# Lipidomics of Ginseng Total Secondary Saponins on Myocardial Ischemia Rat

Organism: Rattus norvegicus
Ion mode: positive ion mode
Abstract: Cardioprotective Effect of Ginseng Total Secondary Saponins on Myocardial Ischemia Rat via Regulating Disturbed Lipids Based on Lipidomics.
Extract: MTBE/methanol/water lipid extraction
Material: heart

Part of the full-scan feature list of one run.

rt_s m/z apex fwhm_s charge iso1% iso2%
485 528.308 1.7e5 5 - - -
485 949.625 7.1e4 5 - - -
485 522.355 1.4e6 7 1 26 3
485 454.293 4.9e5 6 1 23 -
485 907.578 1.5e5 5 1 39 -
485 975.641 1.2e5 5 1 56 -
485 544.337 7.7e4 8 - - -
485 476.275 4.5e4 5 - - -
486 1043.703 3.4e4 4 - - -
488 511.303 2.2e5 7 1 28 -
488 528.329 1.6e5 8 - - -
488 964.588 8.8e4 5 1 38 -
488 1032.651 3.6e4 5 - - -
488 493.292 3.1e4 4 - - -
489 533.285 4.0e4 7 - - -
490 570.355 2.9e4 6 - - -
491 933.593 2.7e4 5 - - -
492 990.603 5.5e4 4 - - -
492 981.593 2.0e4 6 - - -
494 480.308 8.0e5 6 1 23 -
494 959.609 1.7e5 5 1 42 -
494 528.308 9.5e4 6 - - -
494 407.256 2.3e4 7 - - -
494 1007.609 2.1e4 5 - - -
494 447.247 1.8e4 7 - - -
495 904.567 1.3e5 5 1 40 -
495 442.293 9.4e4 5 - - -
495 425.266 8.6e4 7 - - -
495 502.290 6.8e4 9 - - -
495 926.549 3.5e4 5 - - -
495 572.371 1.5e5 6 1 33 -
495 1001.656 3.7e4 16 - - -
495 946.614 3.3e4 9 - - -
499 522.355 1.3e6 9 - - -
499 544.337 1.2e5 7 1 30 -
499 524.362 4.7e4 4 - - -
501 1051.672 3.2e4 5 - - -
502 530.324 1.0e6 5 1 28 3
502 482.361 2.2e5 4 - - -
502 1009.626 1.2e5 5 1 59 -
502 552.306 7.5e4 5 - - -
502 1059.641 4.0e4 4 1 66 -
503 480.308 6.9e5 8 1 23 2
503 548.371 7.1e4 4 - - -
506 959.610 1.1e5 7 1 50 15
506 981.590 1.6e4 5 - - -
506 403.233 1.4e5 5 - - -
506 572.371 9.9e4 5 1 49 -
506 502.290 8.6e4 7 1 21 -
506 425.215 6.6e4 4 - - -
506 685.234 3.8e4 17 1 27 -
507 827.439 5.3e4 4 - - -
511 530.324 7.9e5 6 1 27 2
511 468.309 8.7e4 6 1 33 -
511 552.306 7.3e4 6 1 27 -
511 451.282 6.1e4 7 - - -
511 980.599 4.4e4 5 1 64 -
511 1059.641 3.3e4 5 - - -
511 414.358 3.1e4 5 - - -
511 642.212 1.6e4 15 - - -
512 473.264 1.8e4 5 - - -
513 644.207 2.1e5 29 1 42 -
513 510.355 7.7e4 6 - - -
514 704.265 1.5e5 28 1 41 -
514 618.361 9.3e4 6 1 28 -
514 601.334 8.3e4 6 1 28 -
516 623.316 2.9e4 6 - - -
517 713.198 5.0e4 30 - - -
517 518.324 4.7e4 6 - - -
517 583.324 3.2e4 5 - - -
517 501.298 3.0e4 5 - - -
517 646.214 1.8e4 20 - - -
519 508.376 6.3e4 6 1 22 -
519 506.324 1.7e4 7 - - -
522 526.314 1.7e5 7 1 24 -
522 548.296 2.4e4 6 - - -
522 411.287 2.4e4 6 - - -
523 712.194 1.3e5 19 - - -
523 814.576 3.0e4 20 1 37 -
523 466.329 1.6e4 8 - - -
526 712.245 8.3e4 9 1 38 8
526 440.373 3.9e4 5 1 26 -
526 701.493 2.0e4 13 - - -
526 791.333 1.3e4 9 - - -
526 841.385 1.3e4 6 - - -
527 556.340 3.0e4 5 - - -
532 524.371 2.3e5 6 1 31 -
532 546.353 2.7e4 6 - - -
537 482.324 1.7e5 7 1 23 -
537 504.306 3.1e4 6 - - -
537 679.511 2.4e4 7 - - -
537 792.595 1.7e4 12 - - -
545 524.371 2.2e6 7 1 29 4
545 546.353 3.8e5 7 1 22 -
545 1047.735 1.4e5 5 1 57 -
547 1005.688 1.0e5 5 1 59 -
549 504.306 8.6e4 7 1 32 -
550 482.324 8.9e5 7 1 23 2
550 963.641 2.9e5 5 1 48 15
550 985.624 4.3e4 4 1 75 -
553 526.288 1.9e4 8 - - -
554 934.614 1.5e5 5 1 49 -
554 956.596 3.8e4 5 - - -
555 905.588 1.0e5 6 1 41 -
555 704.265 3.6e4 26 1 41 -
556 470.324 3.2e5 6 1 22 -
556 453.297 2.2e5 7 1 25 -
556 475.279 8.4e4 7 - - -
556 435.287 4.5e4 6 - - -
556 927.569 3.4e4 6 1 60 -
556 922.614 2.6e4 5 - - -
557 550.387 4.4e4 6 1 32 -
557 497.261 2.0e4 7 - - -
558 509.264 4.8e4 7 1 27 -
558 487.282 2.3e4 7 - - -
560 558.355 3.1e4 6 - - -
561 644.207 5.1e4 27 1 43 -
561 712.195 4.0e4 12 - - -
561 508.340 3.5e4 6 1 28 -
561 485.264 2.4e4 6 - - -
561 425.215 1.4e4 5 - - -
565 814.577 3.2e4 12 - - -
565 701.493 2.3e4 11 - - -
565 486.415 1.7e4 6 - - -
565 713.198 1.5e4 13 - - -
566 510.392 2.5e4 7 - - -
566 712.245 2.2e4 12 1 38 -
569 442.389 7.6e4 6 1 26 -
572 685.576 1.5e4 5 - - -
573 686.573 5.8e4 7 1 44 -
573 691.527 4.7e4 5 1 38 -
573 468.345 2.0e4 6 - - -
574 403.233 1.7e4 12 - - -
575 538.387 2.8e4 5 1 32 -
578 468.405 1.6e4 7 - - -
579 496.340 1.7e4 9 1 29 -
584 600.238 1.5e4 5 - - -
586 738.604 6.7e4 6 1 49 -
586 737.608 1.6e4 5 - - -
587 743.559 3.2e4 5 1 49 -
589 461.264 4.9e4 6 1 22 -
589 439.282 3.1e4 9 - - -
589 591.296 2.4e4 5 1 40 -
589 645.211 1.2e4 10 - - -
590 494.420 1.6e4 6 - - -
593 712.195 1.6e4 21 1 40 -
594 602.235 1.5e4 6 - - -
600 439.133 1.9e4 5 - - -
600 465.297 1.2e4 8 - - -
601 654.331 3.9e4 6 1 36 -
601 552.402 1.3e4 6 - - -
606 510.355 1.3e4 10 - - -
613 425.214 2.6e4 25 - - -
616 470.420 2.3e4 7 1 38 -
623 701.493 6.0e4 13 1 39 -
624 927.661 1.3e4 7 - - -
625 792.595 2.1e4 7 1 43 -
627 814.577 8.7e4 8 1 39 10
634 717.457 2.9e5 5 1 41 11
634 449.303 3.3e4 5 1 32 -
634 738.387 3.1e4 6 1 66 -
635 467.313 2.0e5 6 1 12 -
635 489.295 1.4e5 6 1 24 -
635 484.340 1.0e5 5 1 17 -
635 468.316 5.3e4 4 - - -
635 490.425 1.6e4 6 - - -
635 404.236 1.4e4 11 - - -
635 603.269 1.2e4 5 - - -
639 425.214 2.0e4 15 - - -
640 554.176 1.2e4 4 - - -
641 403.233 5.8e4 25 - - -
643 942.546 1.8e5 10 1 46 11
643 413.266 1.3e4 10 - - -
644 925.520 1.1e5 11 1 47 12
644 679.511 3.2e4 23 1 41 -
644 482.284 2.2e4 4 - - -
646 947.502 2.6e4 13 1 56 -
647 545.402 1.5e4 8 - - -
648 814.577 5.5e4 17 1 44 -
651 442.389 6.2e4 9 1 22 -
651 447.344 3.4e4 10 1 31 -
656 498.452 1.4e4 8 - - -
659 524.468 1.7e4 6 - - -
660 436.342 1.2e4 9 - - -
660 803.542 3.5e5 10 1 54 13
660 429.240 5.3e4 11 1 20 -
660 819.517 3.4e4 6 1 40 -
663 806.553 1.2e4 7 - - -
664 413.266 2.2e5 10 1 25 -
664 798.587 1.2e5 8 1 49 13
664 675.676 2.4e4 4 - - -
665 454.293 9.8e4 9 1 22 -
666 403.233 5.5e4 11 1 21 -
666 727.707 2.0e4 4 - - -
666 447.345 1.4e4 6 - - -
666 754.634 1.2e4 6 - - -
667 880.510 1.4e4 7 - - -
667 927.537 1.3e4 6 - - -
668 425.215 2.6e4 7 - - -
668 944.563 2.1e4 7 1 50 -
668 863.483 1.5e4 9 - - -
673 925.520 1.5e5 7 1 47 19
674 942.546 3.3e5 6 1 50 14
674 463.378 4.5e4 6 - - -
674 947.501 2.8e4 7 1 47 -
674 930.525 2.1e4 6 - - -
675 814.577 6.3e4 10 1 49 -
675 701.493 4.0e4 10 1 53 -
676 835.521 2.7e4 4 - - -
676 512.467 2.2e4 6 - - -
676 856.508 2.1e4 6 - - -
679 882.525 6.6e5 14 1 50 14
679 865.498 4.0e5 17 1 49 13
679 887.480 9.4e4 17 1 46 -
679 599.503 5.0e4 15 1 50 -
679 680.515 3.0e4 24 - - -
680 792.595 5.3e4 21 - - -
680 696.538 1.7e4 5 - - -
680 441.262 1.6e4 11 - - -
681 473.318 3.7e4 5 - - -
681 884.547 3.5e4 4 - - -
681 865.462 1.4e4 12 1 63 -
685 909.462 1.8e4 15 - - -
685 679.511 6.5e4 14 - - -
685 809.622 2.7e4 20 - - -
685 793.599 2.3e4 23 - - -
687 860.543 3.5e4 6 - - -
687 526.483 2.6e4 6 - - -
687 885.532 1.6e4 8 - - -
690 836.543 4.9e4 6 1 41 -
690 861.546 1.9e4 6 - - -
691 868.508 1.4e4 14 - - -
692 696.537 1.3e4 12 - - -
693 801.552 1.1e5 5 1 54 13
695 944.563 1.6e4 6 - - -
697 927.536 1.2e4 7 - - -
700 828.553 4.4e4 5 - - -
701 701.492 4.8e4 10 1 39 -
701 815.580 4.0e4 7 - - -
702 878.569 3.9e5 5 1 54 14
702 675.543 2.5e5 5 1 40 -
702 728.521 3.7e4 6 - - -
703 865.499 3.2e5 5 1 51 -
703 889.497 1.5e5 5 1 61 -
703 867.515 1.4e5 5 1 49 -
703 884.542 1.3e5 5 1 52 -
703 927.660 2.1e4 10 - - -
704 887.480 3.3e5 5 1 48 -
704 814.577 7.4e4 9 - - -
705 701.558 2.9e6 5 1 40 9
705 778.538 3.1e5 5 1 45 -
706 780.554 3.5e5 5 1 48 -
706 723.540 1.4e5 5 1 53 -
706 678.507 4.1e4 4 - - -
707 826.535 3.4e4 5 - - -
708 854.568 7.7e5 5 1 54 14
708 804.553 3.6e5 10 1 47 13
708 901.496 1.8e5 4 - - -
708 879.514 1.4e5 5 1 51 -
708 599.503 4.5e4 5 - - -
709 896.540 3.3e5 5 1 37 -
709 788.543 1.2e5 5 1 52 -
709 704.522 2.5e4 6 - - -
710 808.512 3.2e4 5 - - -
711 680.516 1.8e4 5 - - -
713 830.568 2.2e6 5 1 48 13
713 754.538 2.2e5 5 1 52 -
713 876.559 1.5e5 6 1 52 -
713 852.549 8.0e4 5 1 54 -
713 415.284 6.1e4 4 - - -
715 689.558 7.6e4 5 - - -
716 730.538 1.7e5 6 1 45 -
716 852.561 4.4e4 4 - - -
717 902.575 8.5e4 7 1 61 -
717 792.554 3.9e4 6 - - -
718 780.553 5.5e5 6 1 48 11
718 788.521 3.2e5 5 1 50 10
718 856.585 3.3e4 5 - - -
719 756.553 6.7e5 5 1 44 9
719 833.588 5.7e4 6 - - -
719 878.575 5.5e4 5 - - -
720 403.284 9.4e4 5 - - -
720 807.541 3.3e4 5 - - -
721 828.550 9.0e4 4 - - -
723 782.568 4.7e6 4 1 41 10
723 764.543 1.2e5 3 - - -
724 804.550 9.2e4 4 1 58 -
727 744.553 8.4e4 5 - - -
727 725.556 5.8e4 5 - - -
727 806.568 4.1e6 5 1 48 12
727 403.284 1.2e5 5 2 40 -
728 703.574 3.1e6 7 1 42 10
729 836.542 9.6e4 5 - - -
730 740.522 1.7e5 6 1 40 -
731 904.591 4.9e5 4 1 48 -
731 706.537 3.6e5 4 1 38 -
732 832.584 8.7e5 4 1 51 16
732 729.590 3.1e5 4 1 57 -
732 880.591 1.0e5 4 - - -
733 749.531 1.3e5 11 - - -
734 732.553 4.9e5 6 1 45 -
734 764.522 4.0e5 6 1 46 -
736 577.519 1.3e5 8 - - -
736 783.625 4.0e4 10 - - -
736 782.568 8.0e6 4 1 46 11
736 766.558 6.2e5 14 1 42 14
737 790.537 1.4e5 4 - - -
739 758.568 4.5e6 6 1 47 10
739 808.584 7.9e5 14 1 50 15
739 750.535 5.8e4 8 - - -
743 784.584 3.4e6 6 1 49 12
744 740.521 3.5e5 5 1 47 -
745 716.522 4.1e5 4 1 45 -
745 766.537 3.4e5 7 1 50 -
746 796.584 3.6e5 4 1 71 -
746 746.568 1.1e5 6 1 75 -
748 768.589 9.2e5 4 1 47 -
749 834.599 4.7e6 5 1 49 15
749 742.537 4.6e5 5 1 45 9
749 417.300 1.2e5 5 - - -
750 772.584 4.3e5 4 1 40 -
751 794.605 3.1e5 4 1 65 -
751 744.590 2.1e5 5 1 51 -
753 734.568 4.0e6 4 1 39 10
753 731.605 8.8e5 4 1 39 -
755 760.584 3.0e6 6 1 41 10
755 792.553 7.7e5 7 1 56 -
755 836.615 3.3e5 5 1 60 -
757 810.599 6.7e6 6 1 48 12
757 760.556 8.0e4 5 - - -
758 405.300 1.9e5 5 - - -
761 786.599 9.0e6 6 1 43 11
765 634.540 6.4e5 4 1 44 -
765 836.615 1.7e5 6 - - -
766 812.616 4.2e5 9 1 56 -
767 768.553 1.4e6 6 1 51 12
768 718.537 2.0e6 9 1 43 10
768 824.615 2.1e5 5 1 41 -
768 577.519 6.4e4 6 - - -
769 720.589 2.9e5 5 1 46 -
769 774.600 1.7e5 6 - - -
770 744.553 1.5e6 4 1 43 10
770 796.620 1.9e5 4 1 50 -
770 718.497 3.2e4 5 - - -
770 746.605 1.3e6 4 1 45 11
770 838.631 8.9e5 4 1 50 -
770 800.615 3.0e5 4 1 45 -
770 794.569 1.7e5 4 1 74 -
770 771.637 9.8e4 4 - - -
771 772.621 1.7e5 4 - - -
772 782.569 1.3e5 7 - - -
773 762.600 1.6e6 4 1 46 11
775 796.584 2.4e5 6 1 55 -
776 788.615 6.6e6 7 1 44 12
777 759.637 9.2e5 6 1 48 12
778 788.642 3.9e4 5 - - -
778 811.668 8.9e5 6 1 45 12
778 814.631 4.1e5 7 1 55 -
778 788.667 3.5e4 4 - - -
779 785.652 6.3e5 6 1 44 -
780 636.556 3.9e5 6 1 45 -
780 566.550 1.3e5 4 - - -
780 644.560 9.5e4 4 - - -
780 548.540 6.0e4 3 - - -
781 824.652 1.1e5 8 - - -
782 746.569 6.9e5 6 1 43 11
782 776.615 5.9e4 5 - - -
782 812.605 4.0e4 9 - - -
783 686.571 2.0e5 5 1 42 -
783 866.663 9.6e4 5 - - -
783 761.588 4.9e4 13 - - -
784 802.631 1.7e5 5 1 38 -
784 772.584 7.9e4 5 - - -
784 758.568 6.8e4 21 1 55 -
784 734.568 5.7e4 6 - - -
784 784.585 4.1e4 5 - - -
786 773.652 4.0e5 5 1 40 -
786 748.621 2.9e5 5 1 46 -
787 774.636 8.7e4 5 - - -
787 782.604 5.2e4 5 - - -
787 723.510 1.5e5 5 1 49 -
788 680.479 2.4e6 6 1 49 11
788 663.453 1.1e6 5 1 44 10
788 799.668 4.9e5 6 1 47 -
788 731.490 1.8e5 6 - - -
788 688.586 8.4e4 7 - - -
788 792.594 5.7e4 12 - - -
791 683.500 8.8e4 4 - - -
792 662.571 2.1e6 5 1 48 10
792 667.526 2.8e5 4 1 37 -
792 790.631 1.4e5 5 - - -
792 645.545 8.7e4 8 - - -
793 816.647 1.5e5 5 - - -
793 603.535 5.5e4 4 - - -
794 617.511 2.1e5 6 1 28 -
794 577.519 1.1e5 8 - - -
795 612.556 1.4e6 5 1 42 8
795 648.628 1.4e5 4 - - -
795 622.613 5.4e4 4 - - -
796 813.683 2.0e6 7 1 50 13
